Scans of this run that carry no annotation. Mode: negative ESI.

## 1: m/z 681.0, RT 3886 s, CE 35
1) 231.3(19%)
2) 264.1(56%)
3) 279.5(22%)
4) 280.1(27%)
5) 281.2(60%)
6) 376.2(32%)
7) 381.2(56%)
8) 427.4(26%)
9) 467.1(28%)
10) 479.3(9%)
11) 481.0(84%)
12) 483.7(17%)
13) 492.4(18%)
14) 544.9(17%)
15) 580.1(15%)
16) 584.8(86%)
17) 609.5(82%)
18) 622.2(11%)
19) 634.6(100%)
20) 644.1(57%)
21) 662.8(39%)
22) 671.6(43%)

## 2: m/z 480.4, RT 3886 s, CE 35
1) 189.0(8%)
2) 219.2(27%)
3) 227.1(15%)
4) 231.1(19%)
5) 281.0(100%)
6) 307.0(4%)
7) 310.1(6%)
8) 331.1(37%)
9) 364.3(6%)
10) 368.0(15%)
11) 382.9(6%)
12) 391.4(11%)
13) 394.3(21%)
14) 412.0(5%)
15) 418.5(16%)
16) 422.2(35%)
17) 434.2(37%)
18) 436.5(3%)
19) 441.1(7%)
20) 442.1(23%)
21) 444.2(31%)
22) 453.1(10%)
23) 461.9(67%)
24) 462.7(67%)
25) 463.7(14%)
26) 464.6(19%)

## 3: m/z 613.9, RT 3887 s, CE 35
1) 234.9(11%)
2) 337.3(23%)
3) 351.1(11%)
4) 357.3(14%)
5) 382.0(58%)
6) 395.2(21%)
7) 397.0(18%)
8) 447.9(14%)
9) 451.2(21%)
10) 458.4(10%)
11) 462.1(28%)
12) 466.3(20%)
13) 468.2(32%)
14) 483.5(11%)
15) 496.0(10%)
16) 499.2(23%)
17) 500.3(12%)
18) 515.4(26%)
19) 523.6(11%)
20) 528.3(21%)
21) 546.0(9%)
22) 549.7(41%)
23) 553.2(22%)
24) 554.1(38%)
25) 555.1(14%)
26) 565.0(11%)
27) 568.1(100%)
28) 568.7(9%)
29) 569.9(14%)
30) 577.1(13%)
31) 585.3(11%)
32) 595.4(38%)
33) 596.6(12%)

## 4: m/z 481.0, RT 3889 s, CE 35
1) 169.0(100%)
2) 239.2(16%)
3) 243.1(11%)
4) 245.0(29%)
5) 249.2(14%)
6) 254.0(10%)
7) 263.0(8%)
8) 289.1(12%)
9) 308.6(8%)
10) 311.1(11%)
11) 322.0(13%)
12) 324.8(10%)
13) 331.0(24%)
14) 335.6(27%)
15) 351.2(34%)
16) 384.2(8%)
17) 393.2(23%)
18) 396.2(11%)
19) 401.5(15%)
20) 407.5(21%)
21) 409.4(10%)
22) 412.5(13%)
23) 417.6(11%)
24) 420.1(31%)
25) 421.4(12%)
26) 434.5(85%)
27) 435.5(51%)
28) 437.4(78%)
29) 441.1(47%)
30) 443.5(9%)
31) 445.0(19%)
32) 447.5(20%)
33) 449.5(13%)
34) 454.4(13%)
35) 462.3(84%)
36) 463.5(57%)

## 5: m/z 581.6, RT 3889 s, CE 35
1) 169.1(22%)
2) 207.2(20%)
3) 219.0(22%)
4) 222.0(34%)
5) 243.0(13%)
6) 281.1(86%)
7) 282.2(13%)
8) 304.9(22%)
9) 331.1(53%)
10) 361.6(25%)
11) 367.3(19%)
12) 381.2(47%)
13) 416.8(14%)
14) 441.7(21%)
15) 457.2(37%)
16) 477.2(17%)
17) 483.5(9%)
18) 491.5(15%)
19) 493.3(10%)
20) 513.1(14%)
21) 514.3(9%)
22) 519.1(62%)
23) 523.1(14%)
24) 532.9(32%)
25) 535.2(80%)
26) 537.7(25%)
27) 541.9(54%)
28) 546.4(21%)
29) 547.4(23%)
30) 549.3(37%)
31) 554.6(40%)
32) 560.5(12%)
33) 562.8(100%)
34) 563.9(32%)
35) 564.7(70%)
36) 572.9(17%)

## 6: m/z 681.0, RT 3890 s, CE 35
1) 218.8(9%)
2) 257.2(9%)
3) 275.3(10%)
4) 279.0(22%)
5) 297.2(13%)
6) 307.4(20%)
7) 321.7(57%)
8) 381.1(26%)
9) 423.4(22%)
10) 431.2(57%)
11) 479.2(13%)
12) 481.2(36%)
13) 483.1(31%)
14) 484.4(13%)
15) 494.1(18%)
16) 530.9(10%)
17) 537.8(36%)
18) 583.7(11%)
19) 588.8(41%)
20) 593.7(21%)
21) 603.9(19%)
22) 613.3(50%)
23) 616.5(59%)
24) 617.6(54%)
25) 621.1(68%)
26) 634.5(100%)
27) 635.2(49%)
28) 636.5(48%)
29) 644.7(28%)
30) 661.1(21%)
31) 663.4(45%)
32) 676.5(18%)

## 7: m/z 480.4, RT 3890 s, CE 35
1) 169.0(9%)
2) 219.1(20%)
3) 231.1(13%)
4) 241.2(22%)
5) 281.0(61%)
6) 297.2(7%)
7) 310.0(14%)
8) 312.0(5%)
9) 331.0(72%)
10) 387.2(7%)
11) 392.7(11%)
12) 394.2(27%)
13) 396.0(30%)
14) 397.1(8%)
15) 410.4(9%)
16) 412.0(15%)
17) 418.9(7%)
18) 423.0(5%)
19) 434.2(60%)
20) 436.0(100%)
21) 437.2(9%)
22) 442.1(6%)
23) 444.3(12%)
24) 459.9(13%)
25) 460.6(8%)
26) 461.8(20%)
27) 462.5(11%)
28) 463.4(31%)
29) 465.2(30%)
30) 480.0(17%)

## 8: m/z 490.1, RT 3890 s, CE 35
1) 261.2(2%)
2) 283.2(2%)
3) 359.7(3%)
4) 405.0(2%)
5) 417.4(2%)
6) 425.5(4%)
7) 427.2(4%)
8) 443.9(5%)
9) 446.4(11%)
10) 452.4(8%)
11) 454.2(100%)
12) 457.3(2%)
13) 472.2(11%)
14) 473.2(3%)
15) 481.1(5%)

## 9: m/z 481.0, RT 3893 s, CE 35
1) 155.2(6%)
2) 166.9(9%)
3) 169.1(14%)
4) 212.8(11%)
5) 218.9(6%)
6) 245.0(28%)
7) 281.0(100%)
8) 297.1(9%)
9) 331.1(62%)
10) 332.1(27%)
11) 340.1(17%)
12) 351.0(26%)
13) 362.2(6%)
14) 365.2(13%)
15) 366.6(9%)
16) 373.3(10%)
17) 377.3(12%)
18) 378.3(6%)
19) 384.3(19%)
20) 385.2(21%)
21) 389.5(6%)
22) 396.6(11%)
23) 397.4(21%)
24) 407.3(10%)
25) 408.7(13%)
26) 413.4(13%)
27) 417.4(13%)
28) 419.4(10%)
29) 420.1(19%)
30) 434.3(69%)
31) 435.2(52%)
32) 437.3(20%)
33) 445.4(21%)
34) 449.8(11%)
35) 462.4(17%)
36) 463.5(40%)

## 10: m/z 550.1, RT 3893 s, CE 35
1) 164.9(4%)
2) 202.0(8%)
3) 219.8(47%)
4) 259.3(4%)
5) 284.1(4%)
6) 322.2(4%)
7) 339.2(4%)
8) 342.0(2%)
9) 359.2(2%)
10) 385.4(5%)
11) 395.2(3%)
12) 397.7(5%)
13) 400.6(6%)
14) 416.1(4%)
15) 433.4(3%)
16) 454.2(100%)
17) 454.9(3%)
18) 471.4(3%)
19) 476.9(14%)
20) 487.3(3%)
21) 490.2(3%)
22) 491.7(13%)
23) 503.4(11%)
24) 504.2(32%)
25) 505.9(6%)
26) 506.6(3%)
27) 512.0(3%)
28) 514.3(9%)
29) 521.3(2%)
30) 531.5(10%)
31) 532.1(4%)

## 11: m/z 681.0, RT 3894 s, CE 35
1) 250.5(17%)
2) 255.2(51%)
3) 279.5(10%)
4) 307.2(20%)
5) 330.9(38%)
6) 381.2(37%)
7) 452.5(37%)
8) 455.9(46%)
9) 466.1(63%)
10) 480.9(9%)
11) 532.1(24%)
12) 549.5(32%)
13) 590.2(10%)
14) 591.2(11%)
15) 594.8(16%)
16) 597.0(40%)
17) 600.5(12%)
18) 605.1(40%)
19) 618.4(21%)
20) 619.1(52%)
21) 634.6(100%)
22) 635.3(9%)
23) 636.7(56%)
24) 658.9(27%)
25) 662.7(87%)
26) 663.6(45%)
27) 677.3(17%)
28) 680.9(20%)

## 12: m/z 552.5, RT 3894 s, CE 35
1) 203.6(11%)
2) 221.9(100%)
3) 254.7(12%)
4) 366.3(4%)
5) 399.3(4%)
6) 456.2(60%)
7) 457.3(3%)
8) 462.2(8%)
9) 467.9(14%)
10) 489.1(4%)
11) 492.5(5%)
12) 496.5(5%)
13) 499.0(7%)
14) 502.1(15%)
15) 506.3(39%)
16) 507.5(4%)
17) 509.3(5%)
18) 510.0(4%)
19) 514.1(16%)
20) 516.3(14%)
21) 517.4(17%)
22) 524.4(17%)
23) 532.3(10%)
24) 534.1(14%)
25) 535.1(11%)
26) 552.2(6%)

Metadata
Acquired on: LTQ-FT (Thermo Fisher Scientific)
Sample: blank injection
Title: LC-MS analysis of parsley
